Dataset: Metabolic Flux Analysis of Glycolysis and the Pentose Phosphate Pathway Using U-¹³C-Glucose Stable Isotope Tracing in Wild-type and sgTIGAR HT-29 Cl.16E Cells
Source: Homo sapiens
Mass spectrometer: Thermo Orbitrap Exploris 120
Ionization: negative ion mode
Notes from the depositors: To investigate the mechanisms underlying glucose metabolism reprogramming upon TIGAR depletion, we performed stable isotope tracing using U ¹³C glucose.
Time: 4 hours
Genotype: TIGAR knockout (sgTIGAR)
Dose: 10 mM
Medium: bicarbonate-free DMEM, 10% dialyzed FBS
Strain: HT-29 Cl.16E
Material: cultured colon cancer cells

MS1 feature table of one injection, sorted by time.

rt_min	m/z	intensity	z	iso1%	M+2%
0.04	143.991	3.2e5	-	-	-
0.07	143.991	3.5e5	-	-	-
0.07	232.975	4.0e5	1	7	-
0.07	187.861	2.2e5	-	-	-
0.07	162.839	2.2e5	-	-	-
0.07	160.842	2.0e5	-	-	-
0.08	119.947	4.1e5	-	-	-
0.08	143.991	3.4e5	-	-	-
0.11	168.989	5.4e5	-	-	-
0.12	85.004	2.2e5	-	-	-
0.13	119.947	4.6e5	-	-	-
0.14	112.052	3.9e5	-	-	-
0.15	134.047	1.8e5	-	-	-
0.16	168.989	5.0e5	-	-	-
0.16	85.004	2.2e5	-	-	-
0.20	134.047	1.8e5	-	-	-
0.20	116.929	5.0e5	-	-	-
0.21	112.052	3.4e5	-	-	-
0.22	168.989	5.3e5	-	-	-
0.24	143.991	3.7e5	-	-	-
0.24	112.052	3.7e5	-	-	-
0.24	85.004	3.6e5	-	-	-
0.26	112.052	3.7e5	-	-	-
0.27	119.947	4.4e5	-	-	-
0.27	85.004	3.8e5	-	-	-
0.30	168.989	4.9e5	-	-	-
0.31	119.947	4.5e5	-	-	-
0.33	969.610	2.4e5	1	64	-
0.34	915.599	1.3e6	1	62	20
0.34	209.949	5.6e5	-	-	-
0.34	555.384	4.1e5	1	46	-
0.34	666.060	3.2e5	1	42	-
0.34	143.991	3.1e5	-	-	-
0.34	723.307	3.1e5	1	39	48
0.34	773.588	3.0e5	-	-	-
0.34	661.439	1.4e6	1	43	11
0.34	425.306	1.3e6	1	38	-
0.34	585.329	1.2e6	1	44	13
0.34	611.063	8.0e5	1	38	-
0.34	564.344	7.6e5	1	31	-
0.34	243.899	7.1e5	-	-	-
0.34	293.176	3.5e5	-	-	-
0.34	711.448	3.5e5	-	-	-
0.34	245.895	3.0e5	-	-	-
0.34	723.179	2.8e5	-	-	-
0.34	978.594	2.3e5	-	-	-
0.34	283.110	2.3e5	-	-	-
0.34	351.233	2.2e5	-	-	-
0.34	271.210	2.2e5	-	-	-
0.34	461.364	2.2e5	-	-	-
0.34	605.377	1.9e5	-	-	-
0.34	595.153	1.8e5	-	-	-
0.34	822.932	1.8e5	-	-	-
0.35	555.286	1.3e6	1	34	-
0.35	165.041	7.5e5	-	-	-
0.35	567.285	6.8e5	1	45	-
0.35	627.058	5.8e5	1	34	-
0.35	718.417	4.5e5	1	38	-
0.35	149.010	4.2e5	-	-	-
0.35	534.263	4.0e5	-	-	-
0.35	457.251	3.8e5	-	-	-
0.35	325.217	3.6e5	-	-	-
0.35	659.166	3.1e5	-	-	-
0.35	635.351	2.2e5	-	-	-
0.35	610.044	2.1e5	-	-	-
0.35	134.047	2.1e5	-	-	-
0.35	436.952	2.0e5	-	-	-
0.35	242.176	1.8e6	-	-	-
0.35	558.260	1.3e6	1	32	-
0.35	91.022	1.1e6	-	-	-
0.35	626.040	8.0e5	1	34	97
0.35	433.215	5.4e5	-	-	-
0.35	375.185	5.3e5	-	-	-
0.35	359.153	3.3e5	-	-	-
0.35	479.374	3.0e5	-	-	-
0.35	458.259	2.3e5	-	-	-
0.35	368.235	2.0e5	-	-	-
0.35	118.321	1.7e5	-	-	-
0.35	570.260	1.8e6	1	25	-
0.35	434.266	1.4e6	1	23	-
0.35	507.288	1.3e6	-	-	-
0.35	373.045	1.0e6	1	20	-
0.35	550.282	9.3e5	1	21	-
0.35	157.123	7.1e5	-	-	-
0.35	219.175	5.4e5	-	-	-
0.35	874.445	4.9e5	1	46	-
0.35	381.247	4.8e5	-	-	-
0.35	447.064	4.5e5	-	-	-
0.35	437.241	3.9e5	-	-	-
0.35	313.079	3.6e5	-	-	-
0.35	367.231	3.1e5	-	-	-
0.35	434.218	2.6e5	-	-	-
0.35	630.033	2.6e5	-	-	-
0.35	298.130	2.5e5	-	-	-
0.35	241.057	2.5e5	-	-	-
0.35	395.263	2.4e5	-	-	-
0.35	402.135	2.4e5	-	-	-
0.35	626.511	2.4e5	-	-	-
0.35	291.197	2.2e5	-	-	-
0.35	468.970	2.1e5	-	-	-
0.35	358.239	2.0e5	-	-	-
0.36	321.207	1.4e6	1	18	-
0.36	865.502	1.3e6	1	52	-
0.36	429.195	1.0e6	-	-	-
0.36	404.150	1.0e6	-	-	-
0.36	410.222	8.4e5	-	-	-
0.36	457.226	7.8e5	-	-	-
0.36	547.308	6.6e5	1	47	-
0.36	862.444	4.3e5	-	-	-
0.36	601.017	4.2e5	-	-	-
0.36	412.192	3.9e5	-	-	-
0.36	459.231	3.3e5	-	-	-
0.36	277.166	3.1e5	-	-	-
0.36	390.240	2.7e5	-	-	-
0.36	477.359	2.0e5	-	-	-
0.36	233.155	1.4e6	1	22	-
0.36	116.929	1.4e6	-	-	-
0.36	337.311	1.0e6	-	-	-
0.36	297.280	8.6e5	-	-	-
0.36	891.367	8.6e5	-	-	-
0.36	367.358	5.4e5	-	-	-
0.36	225.008	4.2e5	-	-	-
0.36	678.386	3.4e5	-	-	-
0.36	412.219	2.5e5	-	-	-
0.36	317.139	2.3e5	-	-	-
0.36	505.272	2.2e5	-	-	-
0.37	765.264	8.9e5	1	48	78
0.37	297.047	8.1e5	-	-	-
0.37	425.056	8.0e5	-	-	-
0.37	413.197	7.3e5	-	-	-
0.37	134.895	6.6e5	-	-	-
0.37	641.572	6.4e5	-	-	-
0.37	367.322	4.8e5	-	-	-
0.37	85.004	4.6e5	-	-	-
0.37	508.292	4.5e5	-	-	-
0.37	295.264	4.0e5	-	-	-
0.37	353.216	3.5e5	-	-	-
0.37	359.165	3.2e5	-	-	-
0.37	418.974	3.0e5	-	-	-
0.37	126.905	2.6e5	-	-	-
0.37	492.046	1.5e6	-	-	-
0.37	309.280	1.3e6	1	29	-
0.37	221.155	1.2e6	-	-	-
0.37	658.516	1.0e6	1	61	-
0.37	753.245	8.6e5	1	60	-
0.37	697.468	8.6e5	-	-	-
0.37	167.144	8.1e5	-	-	-
0.37	368.242	6.8e5	-	-	-
0.37	353.306	6.7e5	-	-	-
0.37	381.231	5.8e5	-	-	-
0.37	892.606	5.4e5	-	-	-
0.37	718.474	4.6e5	-	-	-
0.37	285.053	4.0e5	-	-	-
0.37	475.262	3.8e5	-	-	-
0.37	121.270	3.3e5	-	-	-
0.37	368.976	3.1e5	-	-	-
0.38	791.487	1.7e6	1	52	-
0.38	630.485	1.3e6	1	31	-
0.38	713.321	1.0e6	1	43	-
0.38	561.486	8.6e5	-	-	-
0.38	472.056	8.2e5	-	-	-
0.38	395.244	7.8e5	-	-	-
0.38	277.181	7.8e5	-	-	-
0.38	307.264	6.7e5	-	-	-
0.38	586.513	6.3e5	-	-	-
0.38	240.059	6.1e5	-	-	-
0.38	78.815	5.6e5	-	-	-
0.38	852.611	4.3e5	-	-	-
0.38	381.241	4.1e5	-	-	-
0.38	419.239	3.7e5	-	-	-
0.38	289.087	1.6e6	-	-	-
0.38	669.437	1.6e6	1	37	-
0.38	347.203	1.4e6	1	24	-
0.38	751.248	1.2e6	-	-	-
0.38	75.700	1.0e6	-	-	-
0.38	737.232	1.0e6	-	-	-
0.38	277.217	9.2e5	-	-	-
0.38	341.270	8.5e5	-	-	-
0.38	729.296	8.3e5	-	-	-
0.38	309.174	7.8e5	-	-	-
0.38	154.991	7.3e5	-	-	-
0.38	353.200	7.3e5	-	-	-
0.38	865.579	6.9e5	-	-	-
0.38	427.053	6.8e5	-	-	-
0.38	340.210	6.6e5	-	-	-
0.38	826.597	6.5e5	-	-	-
0.38	753.297	6.1e5	-	-	-
0.38	75.922	6.1e5	-	-	-
0.38	73.030	6.0e5	-	-	-
0.38	606.970	5.1e5	-	-	-
0.38	719.486	4.9e5	-	-	-
0.38	711.306	4.6e5	-	-	-
0.38	853.614	3.8e5	-	-	-
0.38	388.307	3.5e5	-	-	-
0.38	779.559	3.0e5	-	-	-
0.39	157.024	1.4e6	-	-	-
0.39	838.560	1.1e6	-	-	-
0.39	717.471	9.7e5	-	-	-
0.39	847.617	9.7e5	-	-	-
0.39	890.591	6.4e5	1	56	-
